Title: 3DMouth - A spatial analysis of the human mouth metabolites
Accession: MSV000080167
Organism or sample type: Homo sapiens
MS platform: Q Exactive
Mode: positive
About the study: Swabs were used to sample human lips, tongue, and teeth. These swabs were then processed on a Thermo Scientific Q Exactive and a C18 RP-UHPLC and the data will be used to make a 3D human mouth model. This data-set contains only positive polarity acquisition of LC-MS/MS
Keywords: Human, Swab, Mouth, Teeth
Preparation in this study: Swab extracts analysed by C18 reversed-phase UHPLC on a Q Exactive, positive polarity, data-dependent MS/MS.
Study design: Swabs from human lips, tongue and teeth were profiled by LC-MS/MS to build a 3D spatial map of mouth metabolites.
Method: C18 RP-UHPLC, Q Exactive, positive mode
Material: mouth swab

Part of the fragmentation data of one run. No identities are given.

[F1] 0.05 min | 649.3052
{"ions": {"155.0700": 100,"217.1066": 32,"173.0831": 25,"111.0443": 18,"649.3046": 17,"156.0736": 9,"605.2911": 7,"389.1877": 5,"83.0503": 5,"129.0559": 3,"127.0761": 3,"261.1355": 2,"218.1131": 2,"433.2121": 2,"199.0982": 2,"174.0858": 2,"113.0612": 2,"89.0249": 2,"101.0606": 1,"85.0658": 1,"193.7935": 1,"406.1867": 1,"451.5459": 1,"237.0164": 1,"503.8815": 1,"230.7781": 1,"181.9201": 1,"260.2853": 1}}

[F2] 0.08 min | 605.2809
{"ions": {"155.0700": 100,"173.0833": 40,"217.1102": 37,"111.0455": 17,"156.0748": 10,"83.0503": 6,"129.0557": 5,"389.1895": 4,"174.0857": 4,"218.1132": 4,"199.0979": 4,"226.9911": 3,"116.8392": 3,"128.8767": 3}}

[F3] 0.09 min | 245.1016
{"ions": {"245.1017": 100,"155.0701": 84,"114.0929": 45,"111.0456": 27,"173.0830": 14,"158.1198": 14,"83.0505": 13,"129.0560": 6,"225.0454": 6,"156.0755": 6,"127.0765": 5,"99.0455": 4,"87.0450": 3,"201.8082": 3,"108.1426": 3}}

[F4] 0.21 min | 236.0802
{"ions": {"213.9224": 100,"236.0802": 47,"155.0701": 33,"201.9225": 30,"203.9384": 22,"183.9121": 21,"169.9327": 14,"231.9334": 14,"214.0889": 13,"163.0301": 12,"219.9327": 10,"173.0813": 8,"214.9264": 7,"193.0998": 7,"159.0692": 6,"181.0647": 6,"111.0455": 6,"185.9306": 5,"90.9781": 5,"89.0610": 5,"87.0454": 5,"181.0404": 5,"156.0757": 4,"177.0554": 4,"217.1098": 2,"229.0778": 2,"195.9143": 2,"83.0867": 2}}

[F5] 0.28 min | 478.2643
{"ions": {"359.0039": 100,"136.0482": 60,"365.1052": 33,"214.9631": 31,"130.0515": 26,"84.0458": 24,"134.0466": 14,"137.0476": 14,"316.9989": 14,"196.9556": 12,"419.0352": 12,"377.0221": 12,"433.2077": 8,"358.9624": 6,"360.0135": 5,"172.9541": 5,"298.9881": 5,"155.0718": 5,"308.0934": 4,"231.0443": 4,"226.9650": 4,"177.0342": 4,"355.0783": 4,"154.9434": 4,"307.0854": 4,"232.9770": 4,"366.1140": 3,"375.2885": 3}}

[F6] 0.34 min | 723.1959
{"ions": {"381.0789": 100,"212.8516": 20,"382.0822": 16,"383.0789": 8,"112.8958": 6,"196.8777": 5,"201.9335": 4,"214.8495": 4,"156.8875": 4,"217.9384": 4,"166.9508": 3,"222.9882": 2,"114.8935": 2,"219.9363": 2,"483.1018": 2,"158.8857": 1,"559.0222": 1,"381.8928": 1,"527.1677": 1}}

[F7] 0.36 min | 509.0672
{"ions": {"166.9507": 100,"365.1050": 22,"169.0582": 10,"168.9512": 10,"201.9336": 7,"151.0497": 5,"152.0317": 3,"167.9562": 3,"212.8522": 2,"381.0801": 2,"368.0290": 2,"391.1206": 2,"344.9885": 2,"384.0000": 2,"383.0789": 1,"226.9514": 1,"85.0299": 1,"196.8800": 1}}

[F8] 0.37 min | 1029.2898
{"ions": {"527.1578": 100,"1029.2894": 45,"381.0789": 16,"365.1124": 11,"212.8548": 7,"201.9364": 7,"543.1319": 7,"347.1006": 4,"196.8802": 2,"867.2631": 2,"545.1434": 1,"346.0476": 1,"544.1405": 1,"180.9046": 1,"112.8965": 1,"709.8858": 1,"644.7715": 1}}

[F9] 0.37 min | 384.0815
{"ions": {"136.0617": 100,"134.0270": 90,"252.0724": 87,"88.0229": 27,"254.9595": 17,"85.0299": 16,"289.0155": 15,"212.8554": 14,"253.0795": 13,"127.0406": 12,"250.0777": 11,"222.0327": 10,"97.0298": 10,"191.0419": 10,"312.8608": 10,"127.0882": 10,"103.0768": 9,"234.0645": 8,"162.0788": 4,"99.0453": 4,"216.9926": 4,"186.9812": 4,"263.0636": 4,"89.0609": 4,"104.1078": 4,"365.9946": 4,"272.0664": 3,"174.0419": 3}}

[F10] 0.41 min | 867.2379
{"ions": {"527.1579": 100,"867.2358": 36,"152.0587": 27,"365.1070": 8,"347.1004": 4,"527.0816": 4,"524.1564": 2,"272.0681": 2,"136.0627": 2,"364.0670": 1,"781.3194": 1,"543.1440": 1}}

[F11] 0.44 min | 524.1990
{"ions": {"182.0811": 100,"165.0546": 70,"136.0757": 58,"123.0442": 10,"183.0847": 9,"147.0440": 8,"119.0494": 8,"166.0579": 7,"137.0793": 5,"85.0290": 5,"145.0497": 3,"91.0547": 2,"152.0568": 2,"97.0287": 2,"272.0636": 2,"95.0495": 1,"127.0389": 1,"244.1288": 1,"129.1025": 1,"146.0528": 1}}

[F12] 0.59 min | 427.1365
{"ions": {"279.0382": 100,"427.1346": 97,"243.0175": 82,"307.0335": 64,"321.0486": 59,"201.0065": 58,"261.0324": 55,"297.0497": 46,"219.0176": 42,"158.9965": 27,"177.0096": 23,"98.9767": 19,"136.0630": 17,"170.9986": 17,"367.0609": 16,"116.9874": 9,"322.0562": 9,"189.0089": 8,"161.0145": 7,"134.9977": 7,"308.0417": 7,"280.0455": 6,"120.0817": 6,"166.0879": 6,"143.0029": 5,"182.9980": 5,"142.9690": 5,"84.9123": 4}}

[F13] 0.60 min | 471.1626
{"ions": {"471.1622": 100,"351.0638": 1}}

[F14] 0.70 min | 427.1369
{"ions": {"427.1348": 100,"279.0384": 94,"243.0173": 71,"321.0491": 56,"201.0068": 56,"307.0330": 54,"261.0282": 44,"219.0174": 36,"297.0487": 36,"158.9963": 24,"98.9769": 22,"143.0035": 18,"367.0592": 17,"177.0094": 16,"280.0471": 16,"161.0143": 15,"189.0091": 13,"170.9978": 8,"136.0630": 8,"322.0572": 7,"116.9873": 6,"237.0300": 6,"182.9989": 5,"298.0571": 5,"140.9874": 4,"286.6872": 4,"84.9125": 4,"98.9709": 4}}

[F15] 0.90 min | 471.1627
{"ions": {"471.1622": 100,"351.0655": 1}}

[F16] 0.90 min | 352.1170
{"ions": {"352.1168": 100,"272.0691": 29,"191.0413": 22,"281.0741": 12,"85.0297": 9,"136.0628": 8,"200.0477": 7,"342.1312": 6,"105.8820": 6,"97.8534": 5}}

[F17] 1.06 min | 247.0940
{"ions": {"247.0980": 100,"136.0731": 70,"85.0297": 12,"124.0884": 10,"223.9732": 7,"114.0924": 4,"100.0769": 3,"111.0450": 3,"118.0872": 3,"232.0743": 3,"173.0826": 3,"225.0448": 3,"155.0718": 3,"142.0877": 2,"200.0459": 2,"129.0557": 2,"88.0407": 2,"103.0405": 2,"84.9607": 2,"147.1167": 2,"127.0404": 2,"84.9258": 2,"121.0354": 2}}

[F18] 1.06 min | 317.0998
{"ions": {"216.1238": 100,"141.0566": 63,"176.0935": 38,"172.9537": 35,"102.0926": 22,"217.1084": 22,"217.1278": 20,"190.9652": 20,"159.0667": 20,"188.0722": 15,"214.9642": 15,"84.0819": 14,"191.0406": 13,"123.0937": 11,"245.2018": 11,"276.1027": 11,"245.7414": 10,"88.9261": 10}}

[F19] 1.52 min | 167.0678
{"ions": {"84.9602": 100,"116.9663": 68,"139.9820": 60,"126.0914": 53,"167.0678": 40,"102.9705": 26,"144.9610": 15,"120.9809": 12,"149.0729": 9,"105.9646": 8,"120.0809": 8,"143.9988": 8,"141.0426": 7,"80.9464": 7,"123.0931": 6,"115.9713": 6,"127.0768": 5,"138.9879": 5,"117.9674": 5,"154.9705": 4,"109.0658": 4,"124.0769": 3,"98.9566": 2,"149.0251": 2,"149.0616": 2,"107.0503": 2,"126.9736": 2,"139.0522": 2}}

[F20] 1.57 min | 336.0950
{"ions": {"214.0618": 100,"108.0622": 21,"83.0933": 19}}

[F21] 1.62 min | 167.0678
{"ions": {"126.0914": 100,"84.9602": 65,"167.0680": 43,"116.9663": 39,"139.9820": 34,"102.9717": 15,"144.9629": 10,"127.0753": 9,"120.9809": 9,"149.0729": 7,"123.0919": 6,"105.9632": 5,"120.0824": 5,"109.0663": 5,"80.9463": 5,"115.9714": 4,"143.9986": 3,"140.9840": 3,"124.0775": 3,"127.0961": 3,"139.0532": 3,"154.9712": 3,"141.0414": 2,"123.0811": 2,"98.9568": 2,"138.9874": 2,"117.9673": 1,"122.0614": 1}}

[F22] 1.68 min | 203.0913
{"ions": {"111.0442": 100,"101.0600": 78,"129.0546": 77,"203.0941": 57,"83.0496": 33,"147.0650": 24,"187.0499": 22,"85.0288": 10,"112.0477": 8,"139.9838": 6,"130.0598": 6,"123.0820": 5,"102.0645": 5,"139.0764": 4,"83.0868": 4,"157.0869": 4,"188.0720": 3,"178.0986": 2,"163.9417": 2,"199.9920": 2,"145.0513": 2,"161.0721": 2,"128.9518": 2,"84.9607": 2,"181.9527": 2,"146.0612": 2,"185.0836": 2,"167.0726": 1}}

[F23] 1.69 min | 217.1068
{"ions": {"155.0701": 100,"217.1096": 71,"173.0807": 42,"111.0442": 37,"194.9432": 18,"129.0546": 16,"83.0496": 14,"156.0735": 10,"101.0600": 9,"127.0753": 8,"199.0972": 6,"172.9523": 6,"87.0454": 5,"89.0237": 4,"174.0839": 4,"89.0600": 4,"85.0652": 4,"83.0860": 4,"112.0477": 3,"190.9642": 2,"172.1356": 2,"113.0612": 2,"195.9456": 2,"100.0771": 2,"212.9566": 2,"154.9435": 2,"111.0818": 2,"99.0455": 1}}

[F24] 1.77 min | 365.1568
{"ions": {"203.0540": 100,"321.1256": 87,"277.0998": 54,"155.0710": 52,"233.0722": 47,"207.0558": 46}}

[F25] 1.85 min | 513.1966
{"ions": {"279.0810": 100,"151.0340": 22,"257.0497": 16,"280.0845": 14,"257.1034": 13,"173.0182": 6,"259.0794": 5,"385.0966": 4,"173.0807": 4,"258.0519": 3,"253.0590": 3,"187.0079": 2,"213.0270": 2,"259.0510": 2,"129.0541": 1,"258.1070": 1,"281.0865": 1,"261.0700": 1,"297.0494": 1,"152.0393": 1}}

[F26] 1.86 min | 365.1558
{"ions": {"233.0695": 100,"207.0540": 91,"277.1008": 82,"251.0845": 68,"321.1274": 66}}

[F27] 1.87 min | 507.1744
{"ions": {"273.0640": 100,"291.0744": 34,"163.0275": 19,"274.0670": 12,"181.0379": 5,"292.0778": 5,"145.0167": 3,"507.1731": 2,"135.1166": 2,"255.0534": 2,"119.0017": 2,"275.0669": 1,"100.9912": 1}}

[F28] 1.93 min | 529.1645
{"ions": {"295.0547": 100,"313.0565": 23,"529.1577": 18,"296.0585": 13,"297.0590": 6,"185.0125": 6,"257.1029": 4,"297.0324": 4,"225.0058": 3,"314.0639": 2,"167.0097": 2,"273.0685": 1,"423.1000": 1,"186.9958": 1,"213.1270": 1,"224.9855": 1,"281.1447": 1}}

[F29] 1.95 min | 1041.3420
{"ions": {"573.1200": 100,"701.1655": 98,"463.0856": 91,"551.1367": 83,"335.0387": 76,"423.0924": 40,"279.0862": 39,"295.0464": 39,"445.0821": 31,"313.0621": 27,"467.0678": 26,"552.1523": 24,"702.1832": 23,"574.1341": 22,"485.0764": 19,"336.0489": 19,"464.0928": 14,"529.1679": 10,"151.0352": 7,"807.2422": 7,"793.0239": 6,"970.4476": 6,"702.0709": 6,"206.9949": 5,"327.0229": 5,"100.0444": 5,"242.7250": 4}}

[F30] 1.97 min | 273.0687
{"ions": {"163.0276": 100,"181.0380": 22,"119.0017": 20,"145.0170": 9,"137.0121": 8,"100.9913": 8,"255.0536": 6,"126.0916": 6,"164.0309": 5,"214.0584": 4,"188.0793": 2,"257.0635": 2,"161.0116": 2,"123.1173": 1,"159.0325": 1}}

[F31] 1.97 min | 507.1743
{"ions": {"273.0640": 100,"291.0746": 36,"163.0275": 24,"274.0674": 12,"273.0369": 6,"292.0832": 4,"181.0403": 3,"147.0779": 2,"291.0453": 2,"257.1019": 2,"145.0183": 1,"84.0456": 1,"86.0975": 1,"150.0792": 1,"275.0719": 1,"136.0629": 1,"130.0512": 1}}

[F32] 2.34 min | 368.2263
{"ions": {"177.0544": 100,"239.0886": 99,"217.1067": 55,"145.0283": 24,"151.0884": 22,"155.0722": 18,"293.0752": 15,"275.0644": 15,"173.0831": 14,"163.0412": 14,"89.0612": 12,"117.0564": 10,"218.1131": 9,"240.0951": 9,"103.0402": 9,"289.0396": 8,"178.0591": 7,"348.1361": 5,"87.0451": 5,"103.0764": 5,"258.9690": 5,"253.0577": 4,"261.1362": 4,"133.0875": 4,"129.0563": 4,"347.1305": 3,"117.0350": 3,"152.0913": 3}}

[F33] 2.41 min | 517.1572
{"ions": {"301.0591": 100,"319.0696": 32,"302.0623": 15,"320.0731": 5,"273.0642": 3,"229.0382": 3,"203.0226": 2,"303.0634": 2,"163.0276": 2,"247.0489": 1,"185.0120": 1,"255.0538": 1,"159.0329": 1,"84.9600": 1,"191.0224": 1}}

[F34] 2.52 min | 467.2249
{"ions": {"467.2247": 100}}

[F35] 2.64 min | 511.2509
{"ions": {"511.2509": 100}}

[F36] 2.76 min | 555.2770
{"ions": {"555.2770": 100,"276.1931": 3,"120.0823": 1,"276.0741": 1,"193.0993": 1,"279.1381": 1}}

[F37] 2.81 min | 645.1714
{"ions": {"365.0649": 100,"191.0224": 96,"163.0275": 65,"366.0681": 18,"383.0756": 17,"209.0330": 16,"181.0381": 15,"145.0169": 8,"119.0016": 7,"192.0259": 5,"164.0308": 3,"100.9911": 3,"84.9600": 3,"384.0779": 3,"137.0120": 2,"367.0681": 2,"599.2981": 1}}

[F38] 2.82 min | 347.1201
{"ions": {"347.1209": 100,"89.0601": 8,"133.0858": 5,"175.0450": 4,"232.0689": 1,"177.1117": 1,"80.0550": 1,"102.0690": 1,"188.0794": 1,"124.0823": 1,"303.1357": 1,"147.0518": 1}}

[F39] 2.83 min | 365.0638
{"ions": {"191.0225": 100,"163.0276": 96,"365.0649": 34,"181.0381": 25,"209.0330": 17,"119.0017": 15,"145.0169": 10,"84.9602": 8,"137.0121": 6,"192.0259": 6,"100.9913": 6,"164.0312": 5,"89.0601": 5,"133.0857": 2,"87.0443": 2,"155.0700": 1,"182.0418": 1,"161.0119": 1,"102.9705": 1,"149.0712": 1}}

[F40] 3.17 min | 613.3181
{"ions": {"613.3190": 100}}

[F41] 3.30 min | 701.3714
{"ions": {"701.3713": 100}}

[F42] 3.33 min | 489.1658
{"ions": {"251.0798": 100,"489.1650": 88,"273.0641": 36,"361.1164": 35,"163.0275": 24,"252.0831": 10,"291.0746": 9,"255.0535": 8,"362.1199": 6,"145.0168": 6,"317.0902": 5,"207.0538": 5,"274.0671": 5,"181.0380": 4,"299.0795": 2,"119.0016": 2,"100.9912": 2,"229.0383": 1,"339.1089": 1,"164.0312": 1,"229.0742": 1,"253.0852": 1,"292.0780": 1,"256.0576": 1}}

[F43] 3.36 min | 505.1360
{"ions": {"377.0888": 100,"505.1362": 97,"289.0359": 86,"271.0259": 67,"179.0000": 66,"288.0285": 55,"267.0522": 40,"378.0919": 22,"245.0469": 20,"315.0522": 18,"290.0386": 15,"245.0103": 12,"272.0287": 11,"306.0392": 11,"355.0835": 10,"160.9891": 9,"116.9635": 8,"376.0814": 7,"227.0358": 6,"123.0918": 6,"291.0375": 6,"176.9841": 6,"134.9739": 6,"379.0912": 5,"268.0546": 5,"201.0206": 5,"155.0700": 5,"307.0429": 5}}

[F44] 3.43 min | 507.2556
{"ions": {"507.2562": 100,"506.2535": 1}}

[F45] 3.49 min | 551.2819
{"ions": {"551.2822": 100,"550.2823": 1}}

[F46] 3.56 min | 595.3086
{"ions": {"595.3085": 100,"594.3096": 1}}

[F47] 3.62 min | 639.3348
{"ions": {"639.3346": 100,"638.3327": 1}}

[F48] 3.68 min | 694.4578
{"ions": {"103.0756": 100,"147.1014": 42,"104.0789": 5,"89.0601": 4,"148.1047": 4,"117.0911": 3,"191.1276": 2,"87.0445": 2,"133.0859": 2,"131.1066": 2,"253.1641": 2,"297.1907": 1,"209.1381": 1}}

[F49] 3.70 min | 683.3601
{"ions": {"683.3604": 100,"682.3591": 1}}

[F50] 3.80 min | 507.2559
{"ions": {"507.2563": 100}}

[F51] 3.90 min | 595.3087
{"ions": {"595.3085": 100}}
